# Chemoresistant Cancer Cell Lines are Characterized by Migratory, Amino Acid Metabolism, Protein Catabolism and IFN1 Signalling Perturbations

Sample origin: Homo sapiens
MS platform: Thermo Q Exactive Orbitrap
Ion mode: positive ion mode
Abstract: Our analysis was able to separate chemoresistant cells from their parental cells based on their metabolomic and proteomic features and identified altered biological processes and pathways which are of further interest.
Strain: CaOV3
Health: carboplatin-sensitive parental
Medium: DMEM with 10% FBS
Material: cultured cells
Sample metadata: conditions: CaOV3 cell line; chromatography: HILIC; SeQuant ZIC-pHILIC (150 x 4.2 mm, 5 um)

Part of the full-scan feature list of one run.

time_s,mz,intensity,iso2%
180,838.5579,1.2e7,-
180,884.5432,8.7e6,-
181,492.3241,4.2e7,6
182,475.2973,7.4e6,-
184,934.6407,1.4e7,13
184,801.5522,7.4e6,-
185,1194.8197,2.5e7,38
185,674.4620,7.8e6,-
187,369.2998,4.1e7,-
187,386.3265,3.0e7,3
187,351.2893,1.2e7,-
187,586.4386,7.8e6,-
187,610.1841,7.4e6,-
188,680.4791,2.3e8,12
188,663.4537,6.1e7,12
188,490.3450,1.5e7,-
188,473.3182,1.2e7,12
188,1070.7565,1.1e7,29
188,709.3774,1.0e7,-
189,391.2842,1.9e8,-
189,750.4062,6.8e7,60
189,742.6365,2.6e7,11
189,149.0232,2.2e7,-
190,339.3451,9.2e6,-
191,806.5682,2.1e7,-
192,714.6050,3.1e7,-
193,832.5847,1.4e7,-
194,338.3417,4.3e7,-
194,782.5683,3.2e7,-
194,376.3418,1.7e7,-
194,780.5518,1.2e7,-
194,792.5918,8.8e6,-
195,730.5378,6.8e7,-
195,808.5839,3.4e7,-
196,784.5839,6.8e7,-
196,810.5993,2.8e7,-
196,834.5990,1.4e7,-
196,836.6137,8.1e6,-
197,704.5216,4.6e7,-
197,756.5527,3.3e7,-
198,758.5683,1.8e8,-
198,733.5568,8.0e7,-
198,728.5195,7.4e6,-
200,706.5363,2.5e7,13
200,794.6074,8.5e6,-
201,732.5532,1.8e8,-
201,376.2590,3.6e7,-
201,812.6143,2.1e7,-
201,701.5587,9.6e6,-
201,772.5797,8.4e6,-
202,786.5995,1.3e8,17
202,734.5621,2.6e7,-
203,393.2859,2.0e8,-
203,390.3212,1.6e7,-
204,279.1590,1.8e7,-
204,377.2625,9.9e6,-
205,744.5890,1.1e7,-
207,387.3103,3.3e8,4
207,404.3369,3.7e7,-
208,394.2893,4.8e7,-
209,348.3107,1.6e7,-
209,409.2927,9.7e6,-
209,704.5770,7.9e6,-
210,760.5834,1.7e8,13
210,718.5791,1.3e7,-
210,768.5310,9.1e6,-
210,814.6276,8.0e6,-
211,703.5741,1.8e7,-
211,687.5768,1.4e7,-
212,290.1420,2.2e7,-
212,482.4205,9.4e6,-
214,686.5736,3.7e7,-
215,454.3892,5.8e7,9
218,367.1320,4.2e8,4
218,440.3733,7.5e6,-
218,428.3732,7.3e7,6
221,452.3736,2.0e7,-
223,424.3421,3.3e7,-
225,426.3577,4.4e8,-
225,402.3485,1.1e7,-
227,400.3420,2.7e8,-
227,746.6049,1.0e7,-
228,207.1592,1.4e8,-
228,224.1857,1.1e8,1
229,522.3558,1.5e7,-
230,744.5988,7.5e6,-
231,685.5771,9.0e6,-
232,335.1059,2.2e8,4
232,160.0427,6.9e7,6
232,176.0706,2.5e7,-
232,494.3247,9.8e6,-
232,331.2843,9.5e6,-
232,713.6081,8.5e6,-
233,352.1324,9.5e7,4
233,398.3264,8.0e7,-
233,496.3401,1.6e7,-
233,357.0877,9.2e6,-
234,340.2596,8.9e6,-
236,372.3106,1.3e8,-
237,172.0969,8.8e6,-
239,558.4539,4.6e7,7
240,370.2949,1.5e7,-
240,587.4889,1.0e7,-
241,557.4571,1.2e7,-
246,746.6033,7.8e6,-
248,344.2793,1.7e7,5
250,585.4886,7.6e6,-
252,411.7799,8.6e6,-
253,586.4857,3.0e7,-
253,415.7764,1.0e7,-
253,746.6128,8.1e6,-
254,413.7785,1.5e7,-
257,470.3701,1.9e7,-
261,453.3438,4.9e7,5
261,309.1267,4.4e7,4
261,185.1537,1.5e7,-
261,220.1908,1.1e7,-
261,167.1431,8.4e6,-
261,203.1642,8.0e6,-
262,180.1020,1.2e7,-
263,240.1231,4.6e7,-
263,244.2013,2.9e7,-
263,274.1074,1.7e7,-
263,256.1755,1.1e7,-
263,202.0864,8.7e6,-
263,281.0953,8.7e6,-
263,239.1492,7.6e6,-
264,204.1232,3.7e7,-
264,515.1700,2.4e7,-
264,226.1075,2.0e7,-
264,599.4016,1.6e7,-
264,243.1340,1.6e7,-
264,238.1075,1.4e7,-
264,528.1796,1.3e7,-
264,236.1857,1.1e7,-
264,252.1442,1.1e7,-
264,217.1071,9.4e6,-
264,219.1591,8.3e6,-
264,545.2071,7.5e6,-
264,277.1183,7.4e6,-
265,425.1377,3.9e7,5
265,227.1754,9.8e7,8
265,194.0813,6.2e7,-
266,267.1452,9.3e6,-
268,376.3419,1.6e7,-
268,348.3108,9.1e6,-
269,456.1259,3.0e8,10
275,190.1075,8.0e6,-
275,481.2117,1.3e7,9
277,192.0690,3.8e7,4
279,373.2331,1.1e8,3
286,180.0656,1.7e7,-
287,615.4032,8.1e6,-
290,144.0656,8.9e6,-
293,246.1698,3.2e8,-
304,212.0952,8.7e7,-
314,336.1092,8.4e6,-
316,352.1324,1.6e7,-
318,353.1163,1.3e8,4
318,335.1059,4.5e7,-
331,144.9822,6.8e8,46
331,232.1543,4.5e8,1
331,233.9148,1.6e8,87
331,114.0915,1.4e8,-
331,324.8456,7.3e7,49
331,322.8474,5.6e7,-
331,160.0758,5.5e7,-
331,103.9555,3.4e7,-
331,237.9112,3.2e7,-
331,160.0427,2.2e7,-
331,387.3104,2.1e7,-
331,105.9537,1.5e7,-
331,176.0705,9.5e6,-
331,194.8858,9.0e6,-
331,192.8876,8.9e6,-
331,118.0864,8.8e6,-
331,213.0989,7.7e6,-
358,123.0554,1.8e8,-
363,220.1180,4.4e7,-
368,415.7765,1.9e7,-
387,411.7801,1.6e7,-
389,413.7783,2.8e7,-
389,185.1538,7.5e6,-
400,502.7115,1.2e7,-
408,372.3107,1.1e7,-
411,504.7096,1.1e7,-
419,309.1267,1.3e7,-
426,679.5108,2.1e8,10
427,453.3436,3.6e8,4
427,470.3702,1.1e8,5
427,696.5376,5.1e7,10
428,227.1754,4.7e8,2
428,340.2594,1.0e8,-
428,453.8453,1.6e7,-
428,244.2013,7.9e6,-
429,352.1325,4.0e7,-
429,204.1231,1.9e7,-
429,240.1231,1.7e7,-
429,267.1452,1.5e7,-
429,281.0954,1.5e7,-
429,238.1074,1.0e7,-
429,274.1075,8.2e6,-
430,194.0813,9.1e7,-
430,528.1796,1.4e7,-
430,510.1366,7.9e6,-
430,355.0632,6.3e8,4
430,515.1699,5.6e7,8
430,298.0967,4.5e7,-
430,192.0690,3.3e7,-
430,134.0813,1.8e7,-
430,226.1076,1.6e7,-
430,181.1086,1.1e7,-
430,260.1857,1.1e7,-
430,316.1290,1.0e7,-
430,146.0599,9.0e6,-
431,425.1377,8.7e7,7
431,180.0656,2.4e7,-
431,477.1118,1.8e7,-
431,144.0656,1.5e7,-
431,162.0585,1.3e7,-
432,123.0554,1.1e9,-
432,167.0928,3.7e8,-
433,263.0960,8.6e7,4
434,246.1698,5.9e8,2
435,148.0427,1.1e7,-
439,456.1258,4.2e8,10
439,127.0391,6.5e7,-
441,126.0663,2.7e7,-
450,212.0952,6.9e7,4
450,340.2594,6.3e7,-
453,413.7782,1.6e7,69
458,322.8474,3.2e7,-
458,289.0918,2.0e7,-
458,411.7800,9.8e6,-
462,347.1407,2.0e7,-
463,170.1009,1.0e7,-
464,275.0274,8.5e6,-
465,170.0812,3.0e9,1
465,152.0707,1.6e8,-
466,134.0601,3.1e7,-
466,361.9620,2.1e7,-
466,363.9602,1.8e7,27
466,452.8931,1.0e7,-
466,396.2491,9.7e6,-
467,273.0294,1.5e7,-
469,450.8952,7.7e6,-
469,615.4030,7.6e6,-
470,232.1917,1.1e7,-
470,377.1455,9.7e6,-
472,232.1297,2.1e7,-
472,232.1853,8.0e6,-
474,232.1538,2.6e9,1
474,85.0286,1.4e7,-
477,232.1782,1.7e7,-
478,168.0657,2.7e7,-
479,481.2118,1.7e7,7
479,150.0551,8.9e6,-
484,341.2625,8.9e6,-
485,335.1059,2.1e7,-
489,760.5837,8.0e6,-
490,324.8456,4.3e7,-
491,233.9148,9.8e7,86
491,326.8438,2.0e7,-
492,340.2594,7.7e7,-
492,227.1755,5.0e7,-
494,105.9537,7.8e6,-
496,350.1208,7.6e6,-
499,103.9555,1.7e7,-
499,220.0824,1.4e7,-
502,207.1129,1.2e7,-
502,316.1364,1.1e7,-
504,146.9804,1.6e8,-
504,268.1040,1.2e7,-
509,228.2686,8.8e6,-
509,144.9823,3.4e8,-
510,305.1244,3.2e7,-
510,237.9112,2.0e7,-
510,148.0428,8.0e6,-
513,242.0999,2.7e7,-
514,461.2107,2.5e7,16
515,222.1152,6.3e7,4
515,202.1075,1.5e7,-
515,441.2267,9.5e6,-
516,220.1178,1.1e9,-
516,173.1286,1.1e7,-
519,221.1215,1.1e8,-
520,134.0272,8.0e7,-
520,258.1082,1.1e7,-
522,134.1177,1.0e7,-
523,572.2274,1.7e7,24
526,198.0875,1.9e8,-
526,335.1058,8.2e6,-
527,727.2079,8.0e6,17
527,310.1289,7.7e6,-
528,705.2253,7.3e7,-
528,707.2259,1.2e7,-
528,160.0423,9.6e6,-
530,353.1163,6.8e8,4
530,309.1266,3.0e7,-
530,706.2283,2.7e7,-
531,375.0984,8.2e6,-
538,218.1387,1.7e8,-
538,290.1234,3.4e7,-
538,298.1146,8.3e6,-
539,205.0820,2.2e7,-
539,136.0619,1.5e7,-
543,255.0975,1.3e7,-
544,212.0952,1.4e8,5
544,146.0813,3.0e7,-
544,132.0657,2.4e7,-
545,328.1389,3.2e8,3
547,241.1547,9.2e6,-
547,146.1177,9.2e6,-
548,237.0870,8.2e6,-
548,350.1208,1.7e7,-
553,166.0726,1.5e7,-
553,441.1981,1.1e7,-
553,466.1758,9.6e6,-
554,229.1547,1.1e7,-
557,114.0747,1.7e7,-
558,114.0730,1.5e7,-
558,114.0555,1.3e7,-
558,307.9454,9.6e6,-
558,171.0766,1.6e7,-
559,114.0664,2.4e9,-
559,227.1252,4.4e8,1
559,115.0636,2.7e7,-
561,289.0469,1.0e8,45
561,171.1129,8.7e6,-
562,217.0146,2.6e7,45
562,305.9472,9.9e6,-
563,325.1540,1.1e7,-
563,141.0660,9.9e6,-
564,407.2136,2.2e7,4
565,114.0519,7.7e6,-
568,373.2332,3.9e7,-
568,178.0864,1.9e7,-
569,276.1443,1.0e7,-
569,130.1592,8.7e6,-
570,294.1547,2.4e8,2
570,212.0952,1.4e8,-
571,316.1366,3.6e7,-
572,219.0975,7.9e6,-
573,377.1740,8.0e6,-
576,166.1055,1.5e7,-
577,166.0621,2.3e7,-
577,166.0552,7.4e6,-
578,166.0672,1.7e7,-
579,166.0717,2.7e7,-
579,207.1127,9.0e6,-
579,166.1388,7.6e6,-
580,166.0749,3.0e7,-
581,121.0842,8.2e7,-
581,118.0653,2.1e7,26
581,269.0354,9.3e6,-
582,166.0863,4.2e9,1
582,103.0543,2.9e7,-
582,559.1571,1.9e7,14
582,394.0771,1.1e7,-
582,107.0493,9.9e6,-
582,393.0817,7.8e6,-
583,167.0837,1.6e7,-
584,120.0809,9.5e8,-
584,331.1651,5.6e7,5
584,149.0598,2.2e7,-
585,557.1582,3.8e7,-
585,392.0790,2.7e7,-
585,176.1137,2.1e7,-
585,131.0492,2.0e7,-
586,120.0899,7.4e6,-
587,166.1136,2.3e7,-
587,166.0632,1.8e7,-
588,166.0287,8.8e6,-
593,295.1291,8.4e6,-
595,159.1131,8.7e6,-
597,340.7610,2.0e7,-
600,148.0969,2.0e7,-
602,130.0501,1.9e8,-
603,259.0924,3.9e7,-
612,132.0812,1.2e7,-
613,204.1232,3.1e8,-
616,132.1186,2.8e7,-
616,132.0885,2.2e7,-
616,221.0921,1.6e7,-
616,173.1285,1.1e7,-
616,235.0505,9.6e6,-
617,132.0916,2.5e7,-
617,139.1191,2.4e7,-
617,324.1103,1.7e7,45
617,455.2052,1.6e7,45
617,87.0999,1.2e7,-
618,132.1125,2.6e7,-
618,263.1963,8.0e6,-
619,132.0634,1.1e7,-
620,132.1102,1.9e7,-
620,132.1425,1.1e7,-
621,132.0835,1.8e7,-
621,350.1921,1.2e7,-
622,132.1220,1.6e7,-
623,132.0808,9.5e6,-
